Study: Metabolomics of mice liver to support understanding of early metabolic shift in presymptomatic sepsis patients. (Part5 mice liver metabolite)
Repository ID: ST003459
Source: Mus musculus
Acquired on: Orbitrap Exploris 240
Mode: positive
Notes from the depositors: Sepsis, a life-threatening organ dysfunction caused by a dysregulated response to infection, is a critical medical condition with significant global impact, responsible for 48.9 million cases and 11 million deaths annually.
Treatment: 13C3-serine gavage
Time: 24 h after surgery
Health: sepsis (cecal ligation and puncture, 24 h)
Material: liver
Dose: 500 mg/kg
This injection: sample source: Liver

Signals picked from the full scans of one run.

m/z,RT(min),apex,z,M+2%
379.282,14.16,1.3e5,-,-
649.303,14.19,3.1e5,-,-
548.452,14.20,1.9e5,-,-
485.811,14.21,1.2e6,-,-
503.822,14.21,5.0e5,-,-
294.920,14.21,3.5e5,-,-
471.796,14.21,3.2e5,-,-
470.812,14.21,2.6e5,-,-
507.793,14.21,2.0e5,-,-
521.773,14.21,1.8e5,-,-
356.279,14.47,1.7e5,-,-
503.822,14.59,1.1e6,-,-
471.796,14.59,6.1e5,-,-
507.793,14.59,4.7e5,-,-
470.812,14.59,3.9e5,-,-
521.773,14.59,3.4e5,-,-
294.920,14.69,1.1e6,-,-
507.793,14.69,8.7e5,-,-
521.773,14.69,7.0e5,-,-
502.839,14.69,2.5e5,-,-
481.818,14.69,2.0e5,-,-
367.281,14.77,2.0e5,-,-
412.378,14.84,2.5e5,-,-
362.800,14.88,2.2e5,-,-
629.195,14.91,2.3e5,-,-
294.920,14.93,1.2e6,-,-
488.822,14.93,9.0e5,-,-
507.793,14.93,8.2e5,-,-
521.773,14.93,6.7e5,-,-
469.799,14.93,4.9e5,-,-
628.195,14.93,3.1e5,-,-
481.818,14.93,3.0e5,-,-
502.839,14.93,2.6e5,-,-
724.589,14.95,1.6e5,-,-
